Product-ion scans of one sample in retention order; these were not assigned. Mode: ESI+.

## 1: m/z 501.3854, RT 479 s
mz|Rel. Int.
501.385|999
499.387|25

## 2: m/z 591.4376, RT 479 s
mz|Rel. Int.
591.438|38
589.439|627
429.378|37
413.377|56
412.374|337
411.370|999
394.365|20
337.112|33

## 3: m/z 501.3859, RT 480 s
mz|Rel. Int.
501.385|999
499.371|37
498.375|29

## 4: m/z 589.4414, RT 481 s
mz|Rel. Int.
589.440|999
587.378|9
587.329|9
558.029|27
429.381|8
412.375|58
411.370|257
317.178|20
133.089|9

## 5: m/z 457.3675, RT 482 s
mz|Rel. Int.
455.361|999
440.371|70
439.357|200
437.352|189
423.356|67
422.356|123
421.355|739
419.335|59
403.340|62
215.147|76
175.153|120
173.131|98
149.135|126
107.089|81

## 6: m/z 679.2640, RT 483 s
mz|Rel. Int.
677.492|427
366.146|224
365.142|999
338.114|92
337.110|561

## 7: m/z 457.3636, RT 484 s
mz|Rel. Int.
457.359|999
455.359|130
439.363|43
437.350|35
422.360|24
422.272|15
421.358|66
215.147|26
149.066|19
135.119|18
123.120|19

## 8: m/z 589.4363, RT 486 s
mz|Rel. Int.
589.440|999
587.427|37
558.024|44
412.378|134
411.370|636
411.305|34

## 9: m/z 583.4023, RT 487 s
mz|Rel. Int.
583.403|999
581.298|40
580.899|31
580.388|41
337.114|30
177.116|35

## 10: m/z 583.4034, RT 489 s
mz|Rel. Int.
583.404|999
581.407|29
581.307|33
558.027|63
455.997|32
267.161|27
133.090|31

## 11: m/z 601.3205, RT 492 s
mz|Rel. Int.
601.321|999
546.261|34
545.257|147
528.251|52
527.247|167
502.269|18
501.269|57
500.253|28
499.250|92
472.187|23
471.183|113
445.202|18
443.185|24
427.195|19
365.142|17
316.105|47
315.102|372
260.043|19
259.038|140
197.081|16
179.071|122
177.033|23

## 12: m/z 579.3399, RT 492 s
mz|Rel. Int.
449.201|75
393.134|56
375.126|49
347.130|31
337.075|34
319.061|125
293.118|35
291.067|49
281.010|38
264.002|90
262.999|999
244.989|198
237.056|84
236.007|33
235.004|296
219.008|84
216.994|66
199.003|86
191.014|45
180.993|451
162.983|92
152.997|63

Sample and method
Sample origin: Homo sapiens
Instrument: maXis
Preparation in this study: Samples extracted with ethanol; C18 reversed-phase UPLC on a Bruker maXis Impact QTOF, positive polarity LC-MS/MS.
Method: C18 RP-UPLC maXis Impact positive mode
Clinical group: healthy late preterm infant
Material: skin swab
